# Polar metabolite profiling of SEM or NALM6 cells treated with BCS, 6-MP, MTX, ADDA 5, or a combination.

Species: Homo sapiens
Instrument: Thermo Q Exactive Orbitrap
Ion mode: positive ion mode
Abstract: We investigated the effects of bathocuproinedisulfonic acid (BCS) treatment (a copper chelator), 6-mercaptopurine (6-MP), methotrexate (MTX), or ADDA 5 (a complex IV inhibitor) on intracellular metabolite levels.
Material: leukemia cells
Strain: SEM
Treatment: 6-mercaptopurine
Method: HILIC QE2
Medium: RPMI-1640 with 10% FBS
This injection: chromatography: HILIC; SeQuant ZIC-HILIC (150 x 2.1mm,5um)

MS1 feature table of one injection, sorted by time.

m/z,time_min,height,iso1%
438.124,7.38,3.6e5,-
302.097,7.38,3.1e5,-
383.054,7.38,2.3e5,-
481.138,7.38,1.9e5,-
388.086,7.38,1.8e5,-
347.097,7.38,1.7e5,-
163.133,7.38,1.6e5,-
300.118,7.38,1.4e5,-
319.065,7.40,9.3e5,-
175.071,7.40,7.6e5,-
372.139,7.40,3.2e5,-
554.106,7.40,2.6e5,-
320.078,7.40,2.2e5,-
193.061,7.40,1.5e5,-
211.071,7.43,7.5e5,-
279.058,7.43,3.9e5,-
194.102,7.43,1.6e5,-
284.076,7.43,1.2e5,-
246.061,7.45,8.7e5,-
390.120,7.45,3.3e5,-
143.034,7.45,3.0e5,-
341.047,7.45,2.4e5,-
310.111,7.45,1.5e5,-
221.113,7.47,1.1e6,-
379.106,7.47,9.8e5,19
174.076,7.47,7.5e5,-
228.050,7.47,5.7e5,-
323.079,7.47,3.3e5,-
786.162,7.47,2.6e5,-
233.113,7.47,2.2e5,-
195.123,7.47,1.8e5,-
179.034,7.47,1.8e5,-
139.039,7.47,1.5e5,-
365.118,7.47,1.2e5,-
113.035,7.50,5.9e5,-
228.062,7.50,5.9e5,-
149.044,7.50,3.3e5,-
95.024,7.50,2.4e5,-
555.111,7.50,1.9e5,-
189.123,7.50,1.7e5,-
188.092,7.50,1.4e5,-
352.320,7.50,1.4e5,-
73.028,7.50,1.1e5,-
183.029,7.52,5.8e5,-
344.058,7.52,5.3e5,-
141.018,7.52,4.8e5,-
173.045,7.52,4.3e5,-
381.045,7.52,3.1e5,-
321.129,7.52,3.1e5,-
289.072,7.52,2.6e5,-
198.048,7.52,1.6e5,-
499.067,7.52,1.5e5,-
125.023,7.52,1.5e5,-
161.096,7.52,1.4e5,-
249.080,7.52,1.1e5,-
234.061,7.52,1.1e5,-
169.061,7.55,9.0e5,-
155.034,7.55,5.4e5,-
428.093,7.55,4.5e5,-
333.129,7.55,4.1e5,-
124.085,7.55,3.9e5,-
318.118,7.55,2.8e5,-
185.045,7.55,2.8e5,-
129.092,7.55,2.5e5,-
450.170,7.55,2.4e5,-
87.044,7.55,2.4e5,-
260.087,7.55,2.2e5,-
163.039,7.55,1.8e5,-
377.088,7.55,1.7e5,-
322.103,7.55,1.6e5,-
421.335,7.55,1.5e5,-
91.054,7.55,1.4e5,-
71.013,7.55,1.4e5,-
367.049,7.55,1.4e5,-
164.143,7.55,1.3e5,-
348.103,7.55,1.1e5,-
119.049,7.57,1.1e6,-
147.044,7.57,8.6e5,-
209.044,7.57,8.0e5,-
191.105,7.57,7.7e5,-
142.096,7.57,7.4e5,-
113.023,7.57,5.4e5,-
144.096,7.57,5.1e5,-
129.064,7.57,5.0e5,-
173.081,7.57,4.7e5,-
409.117,7.57,4.5e5,-
118.065,7.57,3.9e5,-
453.173,7.57,1.9e5,-
229.155,7.57,1.8e5,-
155.071,7.57,1.8e5,-
181.049,7.57,1.6e5,-
221.065,7.57,1.6e5,-
194.113,7.57,1.6e5,-
126.073,7.57,1.5e5,-
267.047,7.57,1.5e5,-
203.055,7.57,1.4e5,-
421.037,7.57,1.4e5,-
137.060,7.57,1.3e5,-
326.085,7.57,1.2e5,-
121.065,7.57,1.1e5,-
